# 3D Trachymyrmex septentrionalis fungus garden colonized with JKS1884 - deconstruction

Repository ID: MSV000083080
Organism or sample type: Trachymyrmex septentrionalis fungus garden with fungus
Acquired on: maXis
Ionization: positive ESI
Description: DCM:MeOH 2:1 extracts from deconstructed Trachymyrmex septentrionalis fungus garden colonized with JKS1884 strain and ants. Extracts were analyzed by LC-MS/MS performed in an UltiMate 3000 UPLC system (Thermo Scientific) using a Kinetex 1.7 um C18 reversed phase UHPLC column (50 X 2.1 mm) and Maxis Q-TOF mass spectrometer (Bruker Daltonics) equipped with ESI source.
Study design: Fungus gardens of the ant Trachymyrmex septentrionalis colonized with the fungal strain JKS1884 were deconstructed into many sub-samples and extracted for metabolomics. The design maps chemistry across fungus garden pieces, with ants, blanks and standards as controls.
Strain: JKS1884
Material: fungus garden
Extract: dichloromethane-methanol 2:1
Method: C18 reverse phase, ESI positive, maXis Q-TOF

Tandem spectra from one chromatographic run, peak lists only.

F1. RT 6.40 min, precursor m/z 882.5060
large (30-100%): 184.075 355.198 440.255 648.406 649.413. medium (10-30%): 184.044 185.081 211.146 256.135 296.196 297.200 356.205 440.210 441.272 442.253 454.247 470.256 626.427 650.403 660.411 667.375 668.373 738.419 880.539 882.500. small (0-10%): 381.254 668.411 879.543.

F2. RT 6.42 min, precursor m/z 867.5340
large (30-100%): 355.196 381.250 440.250 626.423 627.427 667.377. medium (10-30%): 256.129 296.197 356.201 441.252 442.264 454.266 509.309 568.308 612.408 666.418 668.380 738.414 823.468 824.470. small (0-10%): 382.253 569.307 581.366 628.427 669.390 681.396 739.418 822.510.

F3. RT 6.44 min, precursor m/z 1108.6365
large (30-100%): 355.197 440.249 667.377 668.380 738.415 823.470. medium (10-30%): 256.129 441.253 568.310 739.419 824.472. small (0-10%): 313.182 356.199 369.213 384.227 412.249 442.255 454.264 481.230 569.316 669.385 740.426 825.480 910.502 911.508 1005.574 1006.575 1108.638.

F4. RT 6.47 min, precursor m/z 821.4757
large (30-100%): 271.128 384.211 469.264. medium (10-30%): 142.087 268.166 272.131 353.218 356.216 385.215. small (0-10%): 102.057 114.091 169.097 215.140 240.172 243.134 257.114 269.168 273.133 310.174 325.224 328.185 354.221 357.218 370.195 386.216 455.248 470.267 471.271.

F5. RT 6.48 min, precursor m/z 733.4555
large (30-100%): 215.176 271.128 384.212 469.265 645.430. medium (10-30%): 272.132 353.217 356.218 385.219 470.268 646.432. small (0-10%): 102.057 142.086 207.098 216.180 257.114 268.165 273.132 324.228 328.184 354.221 357.219 370.196 386.219 409.283 455.251 471.275 647.438.

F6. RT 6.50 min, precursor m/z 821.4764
large (30-100%): 271.129 384.213 469.265. medium (10-30%): 169.097 257.113 268.165 272.131 353.217 356.218 370.196 385.216 470.269. small (0-10%): 102.054 114.095 142.088 215.140 234.143 240.170 243.135 269.166 282.178 328.187 342.201 357.220 371.201 386.219 455.249 483.306.

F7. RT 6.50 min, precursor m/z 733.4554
large (30-100%): 215.176 271.127 384.212 469.262 645.432. medium (10-30%): 142.087 257.115 272.131 353.216 356.219 370.199 385.215 455.248 470.269 646.440. small (0-10%): 216.183 243.137 270.142 324.225 342.203 367.233 383.221 409.280 410.287 437.193 456.252 468.285 647.437.

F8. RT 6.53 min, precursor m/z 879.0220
large (30-100%): 184.074 256.127 296.194 355.197 381.252 440.250 441.252 454.267 648.407 649.394 650.387 667.376. medium (10-30%): 211.142 369.212 370.214 442.262 455.271 568.310 626.415 627.427 634.396 653.366 662.419 681.388 682.404 738.415 739.421 823.463.

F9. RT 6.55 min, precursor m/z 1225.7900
large (30-100%): 1225.787. medium (10-30%): 469.264. small (0-10%): 187.143 208.179 229.128 275.170 298.170 353.209 354.199 357.199 381.236 455.248 462.002 470.270 481.228 483.301 487.267 489.263 539.632 563.318 565.329 671.442 748.345 852.446 900.504 976.802 1041.455 1223.000.

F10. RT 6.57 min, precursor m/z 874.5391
large (30-100%): 355.196 454.264 626.423 681.391. medium (10-30%): 256.128 296.196 356.200 381.249 442.265 455.267 509.307 582.325 627.425 648.403 682.394 752.429 837.481. small (0-10%): 246.180 327.201 357.210 628.428 634.389 666.419 667.385 669.393 753.431 822.508 838.485.

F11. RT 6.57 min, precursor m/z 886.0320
large (30-100%): 355.198 454.263 648.406 649.409 681.392. medium (10-30%): 246.182 256.129 296.194 381.247 455.268 682.397 752.438 837.486. small (0-10%): 211.144 228.170 257.133 327.200 356.195 509.322 531.291 582.321 626.424 650.409 667.385 683.409 753.437 838.486 883.019.

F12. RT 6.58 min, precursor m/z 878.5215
large (30-100%): 355.196 454.265 455.264 626.422 681.392. medium (10-30%): 184.072 256.127 296.196 356.199 369.214 381.248 442.266 509.304 582.321 627.427 634.384 648.404 649.407 667.376 682.391 752.427. small (0-10%): 327.203 382.253 628.427 669.392 823.473 837.480 838.485.

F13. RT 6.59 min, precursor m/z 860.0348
large (30-100%): 256.130 296.197 355.197 381.249 440.250 454.267 626.422 667.374. medium (10-30%): 184.075 211.146 356.203 382.253 426.270 441.254 455.266 509.307 568.314 612.408 627.430 650.430 668.383 738.415 739.420 823.465 824.473. small (0-10%): 565.367 628.426 653.397.

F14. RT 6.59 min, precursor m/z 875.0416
large (30-100%): 256.127 355.195 454.267 626.422 681.392. medium (10-30%): 296.198 356.199 381.249 440.246 442.260 455.270 509.310 582.327 627.428 648.405 667.389 682.398 837.481. small (0-10%): 211.141 357.216 369.211 382.249 456.273 468.281 649.410 669.401 752.428 838.480.

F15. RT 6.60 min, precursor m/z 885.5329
large (30-100%): 184.074 296.196 355.195 356.204 454.263 648.408. medium (10-30%): 185.074 211.148 256.128 370.219 437.188 445.365 455.273 468.283 626.422 649.420 650.408 662.418 681.399 682.382 752.442 837.481 838.487 839.483 882.014. small (0-10%): 456.293 667.367 668.374.

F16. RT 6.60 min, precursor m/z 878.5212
large (30-100%): 184.075 355.197 454.264. medium (10-30%): 256.128 296.196 327.203 369.216 381.249 455.267 468.285 582.330 626.424 627.422 648.410 649.401 667.376 681.391 837.492. small (0-10%): 356.199 437.190 441.257 483.308 509.298 510.319 634.392 668.372 682.388 823.465.

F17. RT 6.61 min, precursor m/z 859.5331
large (30-100%): 296.197 355.195 381.247 454.263 626.423 627.421 667.379. medium (10-30%): 256.132 356.199 382.251 426.270 440.249 455.268 509.305 582.324 650.420 668.381 738.409 823.466 824.470. small (0-10%): 184.069 211.143 327.202 510.311 511.326 565.372 628.425 739.419.

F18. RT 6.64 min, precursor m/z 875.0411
large (30-100%): 256.129 355.196 369.210 381.251 440.247 454.265 626.425 640.438 667.374 681.393. medium (10-30%): 246.182 296.193 310.208 370.215 395.266 442.263 455.268 456.273 468.278 509.306 582.322 612.402 627.430 682.397 738.422 752.433 837.477 838.479.

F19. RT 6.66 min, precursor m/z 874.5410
large (30-100%): 369.188 381.226 454.235 626.398 627.380 681.366. medium (10-30%): 256.111 296.187 355.167 355.199 382.226 440.220 442.232 455.230 468.235 509.293 582.292 612.372 640.416 641.413 666.421 667.354 682.363 752.383 752.424 823.428 837.408 837.448.

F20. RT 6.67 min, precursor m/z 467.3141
large (30-100%): 467.310. small (0-10%): 98.972 116.038 125.097 133.085 133.102 143.087 149.128 175.149 186.159 189.162 195.119 196.121 203.183 214.156 251.178 255.023 260.150 278.108 294.192 294.222 324.059 341.208 377.258 407.293 407.328 449.280 465.295.

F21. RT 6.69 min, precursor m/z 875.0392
large (30-100%): 369.212 381.249 454.265 626.423 627.426 681.392. medium (10-30%): 270.144 296.197 370.216 442.265 455.268 509.308 582.324 666.419 682.394 752.429 837.482 838.484. small (0-10%): 371.227 382.251 468.279 510.306 583.332 628.424 667.415 737.458 753.434 822.508.

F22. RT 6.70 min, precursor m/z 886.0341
large (30-100%): 270.145 369.209 454.266 455.269 648.406. medium (10-30%): 296.199 370.220 381.243 468.284 531.292 649.401 681.393 682.393 752.449 837.482. small (0-10%): 211.142 228.173 229.157 246.179 355.192 582.326 583.332 626.424 627.433 650.403 695.397 753.437 838.491.

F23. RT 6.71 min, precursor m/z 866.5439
large (30-100%): 256.128 355.197 381.252 454.266 626.423 627.423 681.397. medium (10-30%): 246.183 296.196 356.200 369.213 426.273 455.266 509.326 582.323 650.418 682.397. small (0-10%): 297.195 327.202 382.258 440.254 456.267 469.279 628.430 653.399 752.441 837.465 838.488.

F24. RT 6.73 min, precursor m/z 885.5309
large (30-100%): 369.214 454.267 468.281 634.394 648.413. medium (10-30%): 199.116 215.141 247.184 270.148 296.200 310.229 370.212 377.321 381.245 413.284 455.270 469.287 495.317 509.304 612.435 635.396 649.406 650.401 662.412 681.392 695.408 752.438 837.488.

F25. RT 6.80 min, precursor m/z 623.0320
large (30-100%): 477.990 540.005 558.018 623.032. medium (10-30%): 331.954 393.969 413.977 415.972 455.987 475.993 541.006. small (0-10%): 289.944 291.937 333.948 351.961 353.955 373.965 395.967 457.985 478.989 559.020.

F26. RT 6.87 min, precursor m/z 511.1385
large (30-100%): 423.085 424.092 467.111 508.583. medium (10-30%): 468.116 509.584 511.134. small (0-10%): 97.102 109.109 159.117 231.096 256.301 284.335 285.325 377.321 396.071 409.062 422.076 422.988 425.100 426.092 449.095 453.222 465.088 468.047 469.116 509.118 509.279.

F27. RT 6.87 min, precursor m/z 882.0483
large (30-100%): 184.074 270.146 369.215 468.280 626.425 627.428. medium (10-30%): 199.108 271.149 296.192 357.214 381.250 382.257 383.244 395.263 442.267 454.263 455.270 469.281 509.304 510.309 640.445 681.386 695.397 696.404 766.432 823.516 851.502. small (0-10%): 371.219.

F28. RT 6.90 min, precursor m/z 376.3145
large (30-100%): 368.349 376.317. medium (10-30%): 102.093 302.194 311.299. small (0-10%): 119.092 123.110 128.104 140.145 147.120 157.106 159.118 162.074 184.150 184.178 202.106 203.111 223.151 259.078 297.153 306.253 312.298 328.323 329.321 341.243 369.319 369.356 370.350.

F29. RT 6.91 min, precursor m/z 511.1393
large (30-100%): 423.082 467.114. medium (10-30%): 424.090 468.112 508.578 509.591 511.137. small (0-10%): 102.088 129.045 147.076 203.106 256.306 283.258 284.337 380.057 395.051 396.071 409.074 422.083 425.100 426.111 449.079 449.121 465.093 469.117 509.118 509.275 509.496.

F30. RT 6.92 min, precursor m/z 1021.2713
large (30-100%): 467.112 511.142 512.139. medium (10-30%): 377.267 468.119 509.102. small (0-10%): 107.091 116.005 135.039 141.100 147.080 185.089 189.136 333.181 369.162 369.198 377.317 469.139 478.010 511.068 512.098 513.146 529.157 590.223 630.353 653.381 653.420 671.344.
